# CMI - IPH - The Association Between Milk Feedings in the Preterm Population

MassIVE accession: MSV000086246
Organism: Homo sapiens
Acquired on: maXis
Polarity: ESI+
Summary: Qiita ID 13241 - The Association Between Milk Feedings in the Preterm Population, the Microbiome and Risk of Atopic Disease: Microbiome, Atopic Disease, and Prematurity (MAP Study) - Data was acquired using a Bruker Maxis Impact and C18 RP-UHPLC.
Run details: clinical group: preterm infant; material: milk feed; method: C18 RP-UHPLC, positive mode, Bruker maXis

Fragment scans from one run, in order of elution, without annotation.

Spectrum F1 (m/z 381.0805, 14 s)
1. 110.0722 35
2. 111.0744 2
3. 116.0700 2
4. 155.0924 26
5. 156.0754 3
6. 156.0953 3
7. 176.0813 6
8. 221.1066 3
9. 226.1196 6
10. 227.1032 5
11. 228.1111 2
12. 235.1250 2
13. 248.1095 2
14. 249.0992 11
15. 266.1246 6
16. 346.1508 3
17. 381.0783 100

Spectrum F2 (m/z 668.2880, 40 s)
1. 116.0711 12
2. 150.0912 6
3. 180.1018 5
4. 182.1175 8
5. 201.1241 4
6. 207.1128 4
7. 216.1219 7
8. 225.1241 7
9. 227.1008 4
10. 229.1188 7
11. 279.1341 55
12. 280.1378 9
13. 281.1492 8
14. 291.1341 5
15. 307.1292 76
16. 308.1333 14
17. 309.1437 16
18. 319.1288 7
19. 323.1247 7
20. 337.1397 26
21. 338.1424 5
22. 344.1813 5
23. 345.1656 5
24. 355.1493 8
25. 373.1603 6
26. 404.1824 4
27. 421.2076 4
28. 422.1926 100
29. 423.1956 26
30. 424.2002 4
31. 434.1923 11
32. 452.2026 30
33. 453.2073 8
34. 470.2136 6
35. 632.2655 5
36. 650.2782 4

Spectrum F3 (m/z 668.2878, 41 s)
1. 116.0712 12
2. 150.0908 7
3. 180.0661 4
4. 180.1019 4
5. 182.1175 8
6. 201.1234 4
7. 216.1231 7
8. 225.1236 6
9. 229.1186 6
10. 279.1343 58
11. 280.1378 10
12. 281.1488 7
13. 291.1331 7
14. 307.1290 76
15. 308.1319 14
16. 309.1449 15
17. 319.1288 8
18. 323.1246 7
19. 327.1547 4
20. 337.1396 25
21. 338.1425 4
22. 344.1826 5
23. 345.1664 6
24. 354.1656 4
25. 355.1507 8
26. 373.1604 6
27. 421.2095 5
28. 422.1924 100
29. 423.1958 26
30. 424.1982 5
31. 434.1932 10
32. 452.2025 29
33. 453.2046 8
34. 470.2136 7
35. 632.2655 5
36. 650.2791 4

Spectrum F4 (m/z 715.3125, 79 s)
1. 116.0715 9
2. 164.1077 5
3. 213.1358 4
4. 229.1547 28
5. 230.1399 10
6. 307.1656 100
7. 308.1695 18
8. 309.1714 3
9. 337.1775 17
10. 355.1866 38
11. 356.1900 8
12. 373.1972 29
13. 374.2008 7
14. 392.1916 3
15. 517.2388 13
16. 535.2485 4
17. 679.2905 18
18. 680.2917 5
19. 697.3023 9
20. 698.3059 4
21. 715.3105 7

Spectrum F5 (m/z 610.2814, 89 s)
1. 110.0725 3
2. 127.0868 5
3. 138.0552 4
4. 155.0811 11
5. 166.0502 3
6. 205.0975 34
7. 206.1012 7
8. 217.0961 3
9. 229.1552 13
10. 233.0945 14
11. 235.1069 14
12. 251.1037 3
13. 253.1210 3
14. 263.1028 11
15. 286.1736 8
16. 287.1789 3
17. 337.1029 5
18. 364.1866 100
19. 365.1024 3
20. 365.1900 21
21. 366.1983 4
22. 376.1852 4
23. 394.1979 24
24. 395.2037 6
25. 412.2075 8
26. 413.2119 4
27. 441.2063 3
28. 574.2600 9
29. 575.2593 4

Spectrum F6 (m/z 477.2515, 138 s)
1. 70.0662 17
2. 84.0457 10
3. 101.0723 28
4. 110.0725 100
5. 111.0737 6
6. 116.0714 18
7. 155.0924 62
8. 156.0966 6
9. 166.0613 10
10. 183.1494 34
11. 201.1263 6
12. 203.1026 6
13. 207.1238 15
14. 209.0923 7
15. 211.1446 15
16. 221.1044 6
17. 229.1527 10
18. 234.1332 7
19. 235.1186 53
20. 236.1239 6
21. 237.1253 11
22. 248.1143 8
23. 249.0978 21
24. 252.1474 8
25. 259.1361 33
26. 266.1254 66
27. 267.1261 8
28. 276.1091 6
29. 300.1467 7
30. 315.1529 15
31. 345.1670 11
32. 346.1542 6
33. 363.1783 31
34. 364.1826 9
35. 472.2449 6
36. 474.2216 6

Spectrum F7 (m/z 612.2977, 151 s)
1. 86.0971 4
2. 164.1075 10
3. 171.1130 4
4. 173.0917 4
5. 175.1072 5
6. 194.1173 6
7. 205.1335 4
8. 212.1027 5
9. 221.1286 14
10. 230.1387 9
11. 233.1288 7
12. 249.1233 17
13. 251.1389 5
14. 253.1185 65
15. 254.1213 10
16. 261.1239 23
17. 262.1269 4
18. 279.1337 4
19. 283.1291 14
20. 288.1915 8
21. 298.1760 7
22. 301.1402 5
23. 315.1542 4
24. 319.1494 3
25. 366.2025 100
26. 367.2049 26
27. 368.2078 4
28. 378.2026 60
29. 379.2056 17
30. 392.1913 5
31. 396.2132 36
32. 397.2165 10
33. 414.2241 8
34. 432.2327 14
35. 433.2382 4
36. 594.2867 4

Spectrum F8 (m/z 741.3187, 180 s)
1. 116.0707 4
2. 155.0818 10
3. 205.0970 23
4. 233.0923 49
5. 234.0952 7
6. 235.1075 24
7. 253.1182 4
8. 255.1124 11
9. 263.1025 39
10. 264.1072 5
11. 281.1132 7
12. 283.1083 10
13. 302.1500 11
14. 341.1505 7
15. 352.1659 4
16. 380.1608 53
17. 381.1631 12
18. 382.1713 4
19. 398.1707 17
20. 399.1756 4
21. 410.1702 23
22. 411.1738 7
23. 415.1703 6
24. 417.2141 9
25. 428.1819 7
26. 495.2238 100
27. 496.2271 34
28. 497.2317 7
29. 525.2341 45
30. 526.2386 14
31. 543.2432 9
32. 590.2325 4
33. 705.2957 20
34. 706.2997 10
35. 723.3094 5
36. 741.3192 8

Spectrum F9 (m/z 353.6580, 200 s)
1. 70.0660 29
2. 86.0975 100
3. 115.0866 43
4. 116.0718 16
5. 156.1015 32
6. 196.0584 21
7. 201.1235 32
8. 206.0645 24
9. 222.0551 27
10. 224.0701 24
11. 225.0559 16
12. 239.1095 21
13. 240.0661 30
14. 242.0821 21
15. 243.0642 19
16. 249.1061 39
17. 250.0491 44
18. 251.0339 25
19. 258.0766 23
20. 264.1132 21
21. 267.1049 28
22. 268.0617 60
23. 269.0458 38
24. 270.0748 31
25. 285.1121 23
26. 286.0715 67
27. 297.1145 59
28. 303.1225 49
29. 304.1233 20
30. 310.1183 72
31. 319.1459 18
32. 320.1256 21
33. 335.1419 21
34. 337.1555 23
35. 338.1400 19
36. 339.1338 24

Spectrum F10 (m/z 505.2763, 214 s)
1. 70.0664 23
2. 86.0975 7
3. 110.0715 17
4. 126.0561 4
5. 155.0937 11
6. 167.1204 3
7. 181.0972 8
8. 183.1495 10
9. 191.0813 21
10. 209.0930 8
11. 211.1438 5
12. 212.1048 4
13. 229.1548 100
14. 230.1572 20
15. 238.1279 4
16. 266.1242 16
17. 267.1290 6
18. 272.1383 3
19. 300.1448 6
20. 302.1585 7
21. 318.1571 12
22. 319.1600 3
23. 326.2079 46
24. 327.2101 10
25. 328.6809 9
26. 346.1506 51
27. 347.1551 11
28. 363.1774 51
29. 364.1817 11
30. 413.2338 3
31. 446.2139 30
32. 447.2139 9
33. 474.2102 95
34. 475.2110 30
35. 476.2095 5
36. 476.2575 4

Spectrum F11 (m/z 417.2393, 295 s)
1. 158.0868 3
2. 175.0291 4
3. 255.1221 3
4. 259.1445 3
5. 271.1443 100
6. 272.1482 20
7. 302.1615 25
8. 303.1697 5
9. 305.1562 4
10. 371.2343 4
11. 417.2366 11

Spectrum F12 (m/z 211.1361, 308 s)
1. 70.0658 5
2. 79.0562 3
3. 84.9590 4
4. 92.0499 5
5. 98.0617 7
6. 105.0689 5
7. 109.0124 5
8. 123.0820 5
9. 124.0217 5
10. 131.0030 3
11. 133.0307 3
12. 135.0144 12
13. 136.0226 12
14. 138.1288 4
15. 154.0749 8
16. 155.0757 3
17. 160.0214 4
18. 165.9774 25
19. 167.9944 100
20. 168.9981 17
21. 183.1493 5
22. 194.0081 17

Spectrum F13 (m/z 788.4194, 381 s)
1. 106.0650 3
2. 122.0604 19
3. 134.0616 5
4. 140.0699 8
5. 152.0705 17
6. 170.0813 5
7. 188.0916 7
8. 220.0372 17
9. 276.0641 18
10. 277.0653 5
11. 350.1453 3
12. 464.3116 6
13. 465.3192 3
14. 524.3130 4
15. 542.3245 100
16. 543.3282 36
17. 544.3312 8
18. 554.3245 3
19. 572.3350 16
20. 573.3387 10
21. 590.3461 6
22. 752.3995 3

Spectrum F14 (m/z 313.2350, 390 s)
1. 86.0960 2
2. 95.0843 2
3. 104.1073 2
4. 105.0346 12
5. 111.0425 2
6. 149.0118 2
7. 149.0604 24
8. 157.0188 2
9. 175.0273 2
10. 184.0754 5
11. 216.9786 2
12. 253.1014 2
13. 313.2349 100

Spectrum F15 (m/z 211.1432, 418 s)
1. 70.0680 8
2. 98.0599 11
3. 114.0946 5
4. 135.0145 6
5. 138.1271 8
6. 150.0649 5
7. 154.0755 6
8. 165.9768 14
9. 167.9935 100
10. 168.9948 13
11. 194.0093 5
12. 211.1441 8

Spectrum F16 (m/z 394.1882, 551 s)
1. 95.0869 12
2. 97.0666 3
3. 97.1007 4
4. 109.1003 4
5. 123.1169 6
6. 149.0235 33
7. 150.0279 7
8. 151.1485 3
9. 165.9771 6
10. 167.9927 6
11. 179.1053 5
12. 181.0820 5
13. 191.0665 3
14. 194.0087 19
15. 195.0119 4
16. 196.0071 4
17. 209.0785 6
18. 212.0229 12
19. 223.0934 5
20. 227.2006 100
21. 228.2034 13
22. 237.1116 5
23. 249.1102 3
24. 251.1245 5
25. 277.1364 3
26. 333.2380 3

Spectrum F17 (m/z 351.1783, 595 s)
1. 83.0877 33
2. 86.0970 34
3. 95.0889 32
4. 109.1012 32
5. 111.0800 53
6. 121.1009 44
7. 123.0427 76
8. 123.0818 75
9. 123.1175 36
10. 137.0603 31
11. 153.0534 39
12. 163.0723 44
13. 181.0832 38
14. 193.0837 44
15. 209.0789 34
16. 223.0948 51
17. 233.1160 50
18. 235.0976 38
19. 235.1305 47
20. 261.1504 29
21. 284.2984 100
22. 291.1159 34
23. 291.1634 26
24. 293.1368 74
25. 349.1622 60
26. 349.1930 48
